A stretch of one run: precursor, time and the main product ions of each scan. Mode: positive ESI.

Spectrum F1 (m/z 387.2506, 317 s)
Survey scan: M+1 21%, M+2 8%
strong (>30%): 387.2495 72.0809 130.1030 175.1284 285.9100
medium (5-30%): 158.1001 191.8110 213.1288 218.1602 219.1577 257.1780 311.7110 327.0252 340.9164 341.9188 342.9096 345.2245 353.0867 357.9757 243.7454 247.9364 250.9551 253.9652 254.2990 258.2135 261.2326 261.8622 264.9047 268.7039 271.1768 273.0221 275.3375 286.8399 289.1606 292.7347 294.1888

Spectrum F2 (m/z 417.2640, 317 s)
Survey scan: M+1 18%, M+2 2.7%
strong (>30%): 417.2631
medium (5-30%): 86.0977 175.1247 225.1293 271.1837 158.0965 399.2553
weak (<5%): 112.0892 156.1201 197.1318 70.0656 115.0893 243.1467 116.0744 387.2440 133.0984 381.2386 69.0704 113.0704 288.2197 375.2392 382.2298 60.0578 155.1226 157.1103 173.1385 215.1504 358.2177 369.2388 400.2388

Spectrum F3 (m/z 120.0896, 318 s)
strong (>30%): 58.0652 102.0975 59.0740
medium (5-30%): 43.0185 60.0828
weak (<5%): 56.0525 61.0310

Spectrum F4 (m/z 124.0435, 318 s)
strong (>30%): 42.0343
medium (5-30%): 102.0933
weak (<5%): 58.0652 83.0016 95.0632

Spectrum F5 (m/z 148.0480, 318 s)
strong (>30%): 74.0087 84.0819
medium (5-30%): 67.0565 46.9963 88.0240 69.0564 102.0038
weak (<5%): 120.0152 44.9788 85.0654

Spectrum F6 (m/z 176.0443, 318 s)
strong (>30%): 70.0668 71.0703 96.0455 41.0425 56.0514 82.0670 84.0857 86.0912 88.0227 104.0178 112.0758 134.0633 46.0655 55.9063 58.9941 61.0464 68.0545 72.0857 74.0280 78.1106 80.0527 81.0554 86.9933 91.0586 98.9833 101.9825 102.9898 114.0408 117.0591 137.9178 158.0948 159.0380
medium (5-30%): 47.9413 49.9261 125.0255 125.8534

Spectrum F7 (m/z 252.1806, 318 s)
strong (>30%): 252.1811 101.0593 153.0762 223.9816
medium (5-30%): 56.0409 60.0578 88.0293 91.8798 100.1177 111.0427 112.8986 115.0636 124.0250 127.9257 134.8814 138.0945 140.0601 151.9896 155.1190 161.0667 162.0527 166.1284 169.1362 173.0886 173.8568 178.0774 179.0915 195.2146 217.0883 224.9944 234.1675 238.9704 169.9175 170.0751 172.1174 174.0365

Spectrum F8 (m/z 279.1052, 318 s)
strong (>30%): 149.0276
medium (5-30%): 201.0521 57.0714
weak (<5%): 121.0335

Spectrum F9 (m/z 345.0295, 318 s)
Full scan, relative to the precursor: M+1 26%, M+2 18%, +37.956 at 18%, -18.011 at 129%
strong (>30%): 70.0668 149.0345 73.9930 130.9363 201.0462 279.1072 40.0100 57.0544 58.0470 60.0763 64.0696 83.0374 90.0556 98.9806 134.1414 137.8551 147.0765 160.9098 162.1100 176.8885 184.0034 184.1083 199.1139 216.0893 312.2397 324.8331 327.2362 339.3664
medium (5-30%): 46.9626 260.9760 262.9139 263.0483 263.1669 265.1770 268.1765 268.8674

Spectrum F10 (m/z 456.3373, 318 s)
strong (>30%): 244.1778
medium (5-30%): 129.1094 150.0622 226.1638 331.1732 396.1780 65.0792 70.0727 89.9249 116.0683 124.1251 132.0305 140.0601 140.9647 147.1089 176.8866 184.1979 185.1720 213.1780 276.8390 283.2690 309.6822 316.8258 344.1208 345.0861 357.2555 438.2357 445.1915 55.0490 56.9048 64.0190 339.8792 346.1259 347.8537 349.1077 349.9853

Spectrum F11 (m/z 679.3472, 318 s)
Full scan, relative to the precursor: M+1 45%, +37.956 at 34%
strong (>30%): 59.0254 244.1756 58.0074 95.0673 102.8957 186.0009 249.7654 298.7647 322.7569 342.7196 348.7953 404.0915 445.9064 458.4998 477.0555 484.0395 497.0846 516.8481 564.8452 580.2395 630.4243 474.2326 477.2519 477.7494 479.5389 481.9763 482.6924 483.3348 483.4800 485.1038 485.8779 486.0018 486.4791 487.2295 487.6763 494.8312

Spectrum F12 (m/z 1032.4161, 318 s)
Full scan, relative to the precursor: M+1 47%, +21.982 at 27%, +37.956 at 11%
strong (>30%): 1032.4270
medium (5-30%): 525.4011 428.0601 324.9243 562.4895 679.3529
weak (<5%): 148.1077 154.0514 189.1189 209.9198 268.7845 303.7065 307.8967 311.1257 335.9859 395.9263 410.0431 423.3193 431.4864 462.8555 499.3683 552.8187 555.5316 582.1945 593.4727 610.1104 622.4573 623.3622 715.8488 718.2422 756.6630 791.4600 799.2323 809.1759 831.9369 836.6132

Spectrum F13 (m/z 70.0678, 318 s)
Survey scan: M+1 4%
strong (>30%): 70.0679
medium (5-30%): 41.0415 42.0388 42.5479 43.0582 68.0556 40.0545 43.9937 50.9090 53.9998 54.2087 55.8989 56.7342 57.0628 57.6002 58.8279 59.3497 60.9882 61.9180 62.3356 63.6383 63.8044 65.3300 65.7122 66.2625 66.9460

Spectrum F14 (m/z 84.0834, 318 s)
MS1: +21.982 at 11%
strong (>30%): 42.0351
medium (5-30%): 41.0388 43.0176 56.0545 54.0009 55.0542 57.9132 60.9278 70.0644 47.9627 49.0049 49.9271 52.9536 59.0265 59.9619 62.0430 63.8863 65.0406 66.9564 67.0565 72.0510 78.0608 82.0351

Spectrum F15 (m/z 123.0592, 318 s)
strong (>30%): 80.0514 42.0342 78.0348
medium (5-30%): 41.0271 53.0386 123.0579 77.0386 82.0542 96.0495 105.0437
weak (<5%): 40.0216 44.0114 52.0200 55.0375 67.0289 78.9574 94.0668 95.0700 106.0384 107.0771 120.1167

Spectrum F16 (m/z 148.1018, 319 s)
strong (>30%): 74.0074 84.0831 67.0565
medium (5-30%): 46.9944 88.0239 85.0653 102.0037 42.0360 69.0575 120.0136 57.0735 58.0662 65.0395
weak (<5%): 41.0415 44.9788 56.0493 43.0185 71.0489

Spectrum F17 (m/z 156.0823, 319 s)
strong (>30%): 110.0717 83.0604 56.0514 93.0446 82.0529
medium (5-30%): 95.0631 74.0050 68.0522 81.0465 54.0360 56.9684 84.0818 102.0009
weak (<5%): 42.0342 46.9972 50.0354 55.0427 66.0373 67.0553 69.0704 70.0867 72.9377 88.0265 92.8604 111.0574 119.0793 121.0473 138.0729 142.9538

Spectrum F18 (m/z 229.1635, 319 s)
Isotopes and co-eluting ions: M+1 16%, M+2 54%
strong (>30%): 70.0679 110.0703 146.9230 68.0499 77.9032 83.0655 107.8551 142.0965 56.0482 58.0640 67.8819 71.0489 84.0844 93.0460 100.9985 102.0563 106.1441 113.0733 113.9192 114.0542 115.0560 119.1361 152.0207 158.8554 169.1982 170.9485 183.0855
medium (5-30%): 144.0818 149.9192 150.0776 151.0864 153.0621 153.1804 156.1130 157.0714 160.9524

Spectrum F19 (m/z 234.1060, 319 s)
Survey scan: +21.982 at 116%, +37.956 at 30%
strong (>30%): 111.0455 155.0787 101.0634 123.0595 151.8648 173.0903 179.8746 207.8823
medium (5-30%): 45.0335 83.0527 84.0470 146.0708 152.0744 191.1632 41.0379 43.0185 55.0542 69.0377 71.0631 72.0868 77.9628 81.0668 89.0633 89.9848 110.0673 113.0703 114.0632 124.0749 127.0734 162.1385 163.0273 172.9424 195.2243 204.2128 216.0726 217.1171

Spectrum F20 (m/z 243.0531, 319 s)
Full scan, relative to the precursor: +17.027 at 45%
strong (>30%): 88.0437 102.9712 112.0221 140.0251 142.0445 161.0737 208.1012 63.9605 69.0353 70.0691 84.0431 99.0462 100.9843 113.0030 123.0595 129.1604 134.0225 155.0682 156.0146 180.1103 180.8466 198.0700 216.1057 227.0797 229.9562 234.9981 237.7443 169.0501 169.2201 172.8703 173.0884 174.1792 174.9832 175.9177 178.0172 179.0951

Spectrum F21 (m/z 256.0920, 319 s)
strong (>30%): 124.0405
medium (5-30%): 69.0330 85.0394 89.0646 98.9763 214.9606
weak (<5%): 43.0167 45.0354 45.9882 55.0188 57.0363 59.0405 60.0828 73.0277 87.9857 95.0919 97.9680 110.0791 112.9134 129.8401 133.0497 154.9369 161.1343 165.0595 210.2272 212.1060 224.1434 233.0846 241.9340 256.0948

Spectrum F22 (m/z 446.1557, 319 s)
strong (>30%): 446.1583
medium (5-30%): 99.8591 309.0417 316.2379 379.1994 429.3838 438.5030 288.7566 293.9428 295.8735 297.8251 298.3347 298.7621 301.7330 301.8697 303.0037 303.7822 305.9317 306.0472 335.3780 345.9766 346.3270 349.1993 349.7169 351.1296 351.3772 352.3157 352.9227 353.7416 354.1805 354.6515 354.8447 355.0115 357.0507 358.3930 358.7549

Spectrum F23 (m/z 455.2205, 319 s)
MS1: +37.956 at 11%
strong (>30%): 455.2192 166.0884 395.1768 299.1071
medium (5-30%): 64.9443 92.0091 92.9823 107.1324 116.0743 130.0596 173.0681 223.1136 324.1619 329.0332 367.0058 406.9382 413.1734 437.2062 446.1375 310.0604 311.1106 313.2386 313.3455 313.9105 316.0106 341.3574 346.8372 347.3320 349.3963 350.2112 351.1876 351.7778 352.2260 353.4060 353.9557 355.9124

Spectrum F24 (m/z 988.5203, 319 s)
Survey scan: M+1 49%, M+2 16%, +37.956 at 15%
strong (>30%): 988.5142
weak (<5%): 408.0957 985.4987 70.0703 89.8942 187.8068 224.1855 243.1684 286.7088 307.2605 343.8103 455.1772 483.7207 512.6579 603.9673 618.1934 656.9791 676.9296 684.8506 689.5257 692.3369 692.6957 711.2982 824.6558 891.7216 915.2376 940.6538 955.0879 683.2590 683.9094 687.4238 688.1794 702.8973 705.5452 707.3344 709.7398

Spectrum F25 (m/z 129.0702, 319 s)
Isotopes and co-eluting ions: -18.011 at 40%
strong (>30%): 83.0617
medium (5-30%): 59.0621 100.0417
weak (<5%): 42.0388 70.0679 82.0593

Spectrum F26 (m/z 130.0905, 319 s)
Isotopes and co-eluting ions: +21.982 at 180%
strong (>30%): 70.0656
medium (5-30%): 67.0576 41.0406 57.0703 83.0617 84.0509 42.0360 43.0563 56.0493 58.0640 68.0475 71.0489 121.1293
weak (<5%): 44.0151 46.9809 49.9916 55.0542 55.8916 60.0599 61.9833 62.0939 69.0634 69.9268 72.0856 74.0570 77.0398 78.9537 81.0566 85.0303 90.8722 93.9524 96.0137 98.0988 100.9928 103.9389 107.0248

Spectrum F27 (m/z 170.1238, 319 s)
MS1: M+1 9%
strong (>30%): 170.1226
medium (5-30%): 128.0735
weak (<5%): 84.0831 124.0906 83.0745 100.0797 82.0682 55.0552 68.0510 96.0853

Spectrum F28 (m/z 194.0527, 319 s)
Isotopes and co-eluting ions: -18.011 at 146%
strong (>30%): 170.1244
medium (5-30%): 120.0474 128.0719 135.0462 58.9951 148.0460 158.0893 42.0351 55.0552 56.0514 58.0683 64.9783 67.0404 80.0438 81.9384 82.0517 84.0470 86.9866 100.0249 102.0406 107.0539 110.0688 112.0207 115.0530 121.0334 122.1461 130.0388 132.0449 175.0148 179.0312 194.0557 131.0874 136.0639 137.0822 137.9210 139.1169

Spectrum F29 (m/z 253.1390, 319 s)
strong (>30%): 96.0853 110.0717 83.0630 94.9316 124.1156 162.0955 59.0513 70.0656 72.0868 116.0682 123.0579 138.1026 155.0174 156.1850 161.2093 165.9816 179.0857 180.0217 235.1317 236.1500
medium (5-30%): 53.0447 54.9396 171.0679 171.7929 173.8195 173.9771 174.0883 176.9743 178.1016 178.9221 181.0546 184.0662 186.1235 189.8674 192.1068 193.1074

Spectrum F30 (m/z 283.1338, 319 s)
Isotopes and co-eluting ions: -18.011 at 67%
strong (>30%): 144.0498 122.0762 81.0453 110.0732 114.9686 123.0813
medium (5-30%): 61.0156 82.0542 83.0848 102.9997 103.9661 107.0873 128.0735 135.0788 139.1036 150.0586 182.0677 185.2253 192.0678 202.1355 248.1066 265.1676 277.9576 196.9719 197.1238 198.0997 199.0404 199.9873 201.1157 204.1224 205.0370 216.8521 219.9321 221.0841 221.8307 222.1616

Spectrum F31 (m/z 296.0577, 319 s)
strong (>30%): 46.0683 223.9835 121.0860 120.0844 149.0292 190.1096
medium (5-30%): 59.0524 68.0765 87.0430 148.0614 162.8712 165.0504 169.0647 191.0603 206.0384 208.0282 251.0039 274.2633 288.1145 187.9995 192.1711 193.2167 196.9166 199.0364 200.0946 200.7771 202.8594 204.0863 205.0672 209.0734 213.1491 215.0430 216.9763 217.2662 217.9981 219.0472

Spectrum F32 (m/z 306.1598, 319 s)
strong (>30%): 186.0314 243.0523 84.0831 140.0201 158.0328 214.0220
medium (5-30%): 129.1030 150.0621 197.0448 271.0909 73.0614 74.0207 104.0579 110.0835 111.0722 112.0296 113.1017 116.0152 121.0597 125.0804 130.0901 147.1190 152.0761 156.0761 157.0785 159.0503 160.9346 176.1638 199.0602 201.0878 216.0767 222.1113 227.1135 232.1137 233.1211 261.3073

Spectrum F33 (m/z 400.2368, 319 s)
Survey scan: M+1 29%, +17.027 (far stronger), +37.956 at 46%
strong (>30%): 70.0656 127.0877 169.1433 133.0367 212.1101 283.1836 296.0815 343.2034 72.0832 86.1015 104.9529 116.0712 129.1125 136.0541 143.1437 150.0638 155.0857 172.0804 187.0737 197.1396 204.1003 243.0413 246.1117 250.0652 251.1085 289.1173 303.1481 306.1185 313.1590 382.2295
medium (5-30%): 276.1494 279.1469 279.9222 281.8725 288.8497 289.9638

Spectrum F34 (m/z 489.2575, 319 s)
strong (>30%): 183.1578 211.1533 279.1069 70.0691 245.1426 342.1940 392.1904
medium (5-30%): 40.9623 46.9250 104.0564 156.8742 169.1378 208.1194 214.0899 217.1212 227.1051 231.7819 261.0893 303.1285 322.8147 334.3622 373.1700 460.8859 468.1888 471.1248 479.5262 56.0125 368.2157 369.8922 370.1518 370.2599 370.9553 374.7925 376.2168 376.9395 378.4636

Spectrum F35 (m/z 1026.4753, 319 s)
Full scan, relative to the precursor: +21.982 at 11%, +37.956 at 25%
strong (>30%): 750.3857 205.1135 272.8176 279.0999 301.9552 323.9646 331.1371 441.3564 445.8170 460.0294 489.2600 494.7745 550.1516 573.2459 606.9827 652.6276 674.4709 702.1188 741.9440 758.1708 833.1852 850.8264 902.9324 904.5886 1009.4711 567.8882 568.7961 570.2988 570.4095 672.4505 673.8580 676.4945 677.3574 679.6124 680.0888 681.8381

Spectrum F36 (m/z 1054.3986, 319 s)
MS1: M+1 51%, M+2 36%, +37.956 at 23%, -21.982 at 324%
strong (>30%): 1054.4113
medium (5-30%): 428.0627 547.4026 1026.4604 56.0156 244.7555 249.8630 377.1633 398.1466 401.4821 445.3157 490.1619 503.7680 541.5523 562.1691 570.4800 630.0745 685.9507 714.0295 725.3021 754.6727 768.1173 810.5710 822.7036 860.8871 921.1954 934.9900 1024.1160 1033.5463 686.2599 695.9989 700.4440 701.0058 703.9857 704.9294 705.8849

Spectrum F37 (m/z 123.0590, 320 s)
strong (>30%): 80.0515 78.0361 42.0361
medium (5-30%): 123.0581 53.0396 41.0290 77.0387 82.0543 106.0313
weak (<5%): 41.9168 68.0349 94.0670 96.0538 44.0189 51.0626 60.9740 67.0428 71.8914 72.0511 72.8946 74.0655 75.9999 79.0437 91.0425 99.9604 101.0184 105.0481 107.0744 108.9585 110.1264 114.0979

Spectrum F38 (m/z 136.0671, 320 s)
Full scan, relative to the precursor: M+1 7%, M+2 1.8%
strong (>30%): 119.0365 136.0657
medium (5-30%): 92.0241 91.0560 80.0540 67.0324 82.0403
weak (<5%): 65.0419 94.0411 109.0554

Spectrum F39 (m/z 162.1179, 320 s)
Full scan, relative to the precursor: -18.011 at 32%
strong (>30%): 43.0204 84.0445 85.0292 103.0441 119.0381 55.0553 60.0807 67.0290
medium (5-30%): 41.0416 42.0370 44.9336 56.0504 57.0385 78.9325 81.0479 92.0295 100.0784 102.0848 109.0554 116.0290 136.0657 162.1208 43.9285 112.8927 114.1279 117.0576 117.9626 118.8787 120.0692 121.0707 121.9910 124.9580 129.0776 133.8340 134.9598 137.8750

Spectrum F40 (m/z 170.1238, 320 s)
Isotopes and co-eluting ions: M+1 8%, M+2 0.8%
strong (>30%): 170.1246
medium (5-30%): 128.0752
weak (<5%): 84.0819 83.0721 100.0770 82.0658 124.0908 55.0574 58.0663 96.0827 135.0692

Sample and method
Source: Homo sapiens
Mass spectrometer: ABI Sciex 6600 TripleTOF
Study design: Untargeted metabolomics of MCF-7 breast cancer cells comparing control cells with YEATS4 knockdown cells. The study tests how this histone crotonylation reader affects fatty acid metabolism. Pooled QC samples were also run.
This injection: material: breast cancer cells; strain: MCF-7; genotype: wild type; chromatography: Reversed phase; ACQUITY UPLC BEH Amide (100 x 2.1mm,1.7um)
Data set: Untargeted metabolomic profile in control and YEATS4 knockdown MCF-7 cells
